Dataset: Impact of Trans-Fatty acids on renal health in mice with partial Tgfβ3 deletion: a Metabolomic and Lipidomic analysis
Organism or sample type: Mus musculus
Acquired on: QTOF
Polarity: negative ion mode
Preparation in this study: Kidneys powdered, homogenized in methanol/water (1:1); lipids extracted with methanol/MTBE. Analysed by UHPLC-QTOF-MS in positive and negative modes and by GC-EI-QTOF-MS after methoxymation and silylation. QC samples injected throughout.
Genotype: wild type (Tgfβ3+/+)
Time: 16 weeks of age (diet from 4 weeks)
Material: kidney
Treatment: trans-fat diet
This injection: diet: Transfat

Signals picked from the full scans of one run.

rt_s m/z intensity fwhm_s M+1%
1707 255.939 1.1e3 24 -
1707 223.949 1.1e3 7 -
1709 236.948 1.2e3 11 -
1709 724.952 1.0e3 30 -
1709 725.738 1.0e3 5 -
1709 616.778 9.7e2 13 -
1710 418.848 1.3e3 153 -
1710 157.931 1.2e3 29 -
1710 454.853 1.2e3 13 -
1711 488.830 2.1e3 742 -
1713 188.937 2.2e3 8 -
1713 116.928 1.0e3 23 -
1714 205.985 1.2e3 24 -
1715 225.897 1.3e3 57 -
1715 323.897 1.0e3 21 -
1716 814.098 1.5e3 351 -
1716 291.885 1.1e3 27 -
1716 392.883 1.1e3 37 -
1716 303.913 9.8e2 6 -
1717 143.939 1.8e3 7 -
1717 740.080 1.5e3 371 -
1717 384.862 1.3e3 183 -
1717 248.938 1.2e3 9 -
1717 426.891 1.1e3 50 -
1718 480.814 1.4e3 476 -
1718 233.944 1.4e3 14 -
1718 367.901 1.3e3 39 -
1718 452.848 1.1e3 46 -
1718 184.921 1.1e3 71 -
1718 232.892 1.0e3 9 -
1719 321.890 1.2e3 14 -
1719 726.098 1.0e3 59 -
1720 254.987 1.3e3 128 -
1720 439.818 9.7e2 21 -
1721 148.949 1.2e3 33 -
1721 93.035 1.1e3 71 -
1721 337.205 9.9e2 31 -
1722 591.769 1.1e3 179 -
1723 262.911 1.2e3 65 -
1723 552.790 1.0e3 10 -
1723 344.861 9.7e2 24 -
1724 466.829 1.3e3 8 -
1725 194.951 1.2e3 49 -
1725 592.834 1.1e3 33 -
1725 305.913 9.8e2 68 -
1726 91.022 1.0e3 9 -
1726 195.947 1.0e3 32 -
1727 815.099 1.1e3 50 -
1727 87.962 9.8e2 12 -
1728 404.853 1.5e3 168 -
1728 953.106 1.0e3 30 -
1728 670.778 9.8e2 16 -
1729 328.981 1.6e3 89 -
1729 294.884 1.1e3 19 -
1730 233.943 1.3e3 14 -
1732 321.893 1.4e3 69 -
1732 879.087 1.2e3 34 -
1732 234.912 1.1e3 19 -
1732 166.922 1.1e3 71 -
1732 260.864 1.0e3 26 -
1733 170.988 1.2e3 37 -
1733 70.999 1.2e3 27 -
1733 72.938 1.0e3 16 -
1733 678.792 9.8e2 9 -
1734 116.986 1.4e3 14 -
1734 293.878 1.1e3 97 -
1735 182.898 2.1e3 611 -
1735 460.000 1.6e3 303 -
1736 148.946 1.2e3 26 -
1736 290.933 1.1e3 10 -
1737 157.931 1.1e3 18 -
1737 318.891 1.0e3 40 -
1737 297.902 1.0e3 18 -
1738 236.927 1.3e3 37 -
1738 688.761 1.1e3 38 -
1738 311.961 1.0e3 17 -
1738 255.940 9.8e2 35 -
1739 205.984 1.1e3 14 -
1739 341.109 1.1e3 54 -
1739 330.895 1.1e3 66 -
1739 605.760 1.0e3 13 -
1739 305.914 1.0e3 11 -
1739 416.848 9.8e2 72 -
1740 276.897 1.3e3 16 -
1740 367.901 1.3e3 11 -
1740 386.983 1.2e3 41 -
1740 494.871 1.1e3 34 -
1740 1049.935 1.0e3 14 -
1740 323.896 9.9e2 13 -
1741 439.816 1.2e3 54 -
1741 489.831 1.2e3 14 -
1741 151.893 1.1e3 46 -
1742 291.885 1.1e3 17 -
1742 84.939 9.9e2 31 -
1743 116.928 9.9e2 20 -
1744 56.944 1.0e3 9 -
1745 219.966 2.1e3 249 -
1745 258.982 1.2e3 155 -
1745 128.932 1.2e3 27 -
1746 118.944 2.0e3 202 -
